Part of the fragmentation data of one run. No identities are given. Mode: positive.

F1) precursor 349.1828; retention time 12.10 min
(120.0770; 102) / (292.1268; 70) / (347.1697; 77) / (349.1824; 1000)

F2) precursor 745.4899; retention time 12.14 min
(135.1211; 54) / (184.0712; 64) / (195.0013; 1000) / (196.0057; 67) / (449.1993; 101) / (449.2352; 39) / (463.2154; 42) / (477.2304; 60) / (551.5021; 135) / (552.4990; 45) / (573.4837; 42) / (603.5226; 64) / (604.5384; 61) / (745.4788; 227)

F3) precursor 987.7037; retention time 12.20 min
(327.2239; 154) / (328.2297; 65) / (329.2418; 76) / (399.1846; 119) / (422.1745; 52) / (425.2043; 210) / (426.2082; 76) / (427.2190; 52) / (563.5034; 1000) / (564.5067; 446) / (565.5095; 120) / (589.5181; 140) / (590.5251; 70) / (987.7118; 65)

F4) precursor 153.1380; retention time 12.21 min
(109.0764; 101) / (112.0605; 125) / (124.0254; 121) / (124.0693; 68) / (124.1026; 58) / (125.1084; 64) / (134.0751; 85) / (135.0867; 111) / (137.0928; 72) / (138.0951; 108) / (151.1217; 67) / (153.1365; 1000)

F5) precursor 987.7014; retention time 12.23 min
(226.9588; 73) / (284.1817; 72) / (327.2242; 157) / (403.1623; 65) / (421.1747; 197) / (422.1675; 59) / (425.2029; 153) / (427.2218; 78) / (563.5034; 1000) / (564.5090; 396) / (565.5103; 58) / (589.5223; 151) / (591.5361; 76) / (987.7056; 101)

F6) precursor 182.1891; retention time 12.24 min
(101.1150; 118) / (123.0856; 166) / (124.0975; 139) / (137.9609; 102) / (139.0772; 132) / (139.1018; 130) / (139.1184; 177) / (146.9402; 151) / (149.0707; 109) / (150.0761; 160) / (164.0855; 102) / (180.0793; 149) / (180.1159; 105) / (182.1915; 1000)

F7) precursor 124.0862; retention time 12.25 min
(120.0800; 132) / (124.0851; 1000)

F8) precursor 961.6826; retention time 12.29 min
(177.1614; 70) / (266.2519; 64) / (301.2152; 197) / (385.1478; 70) / (399.1928; 257) / (400.7227; 78) / (549.4867; 82) / (563.5082; 1000) / (564.5074; 435) / (564.5524; 89) / (564.7280; 78) / (614.7413; 70) / (704.6353; 76) / (822.5232; 66)

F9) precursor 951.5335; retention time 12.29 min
(115.0851; 178) / (130.0500; 164) / (145.0945; 174) / (214.1939; 169) / (253.0563; 174) / (326.2989; 258) / (349.0036; 1000) / (350.0115; 173) / (353.3115; 308) / (354.3119; 167) / (403.3580; 182) / (523.4884; 190) / (581.2151; 196) / (951.5455; 488)

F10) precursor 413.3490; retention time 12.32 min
(98.9829; 247) / (158.0902; 1000) / (159.0940; 185) / (169.0169; 215) / (171.0355; 183) / (175.1216; 726) / (176.1161; 174) / (178.9397; 230) / (310.3070; 245) / (318.1731; 185) / (354.2993; 230) / (396.2899; 215) / (396.3160; 194) / (413.3545; 936)

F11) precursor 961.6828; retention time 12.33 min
(135.1154; 188) / (151.1518; 184) / (198.9795; 192) / (228.1654; 157) / (275.0525; 156) / (326.2685; 149) / (364.9302; 134) / (399.1888; 208) / (411.2743; 167) / (423.3692; 132) / (442.8799; 132) / (563.4990; 1000) / (564.5092; 456) / (693.5829; 145)

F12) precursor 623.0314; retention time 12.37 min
(331.9547; 60) / (351.9567; 116) / (353.9543; 64) / (393.9729; 208) / (413.9761; 118) / (415.9705; 149) / (455.9830; 157) / (457.9830; 59) / (475.9927; 199) / (477.9900; 306) / (540.0048; 824) / (541.0066; 120) / (558.0140; 312) / (623.0308; 1000)

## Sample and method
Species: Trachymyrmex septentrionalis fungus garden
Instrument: maXis
Sample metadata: extract: dichloromethane-methanol 2:1; latitude and longitude as deposited: 34.92 N, 79.35 W; method: reverse phase C18, ESI positive, maXis Q-TOF; material: fungus garden
Data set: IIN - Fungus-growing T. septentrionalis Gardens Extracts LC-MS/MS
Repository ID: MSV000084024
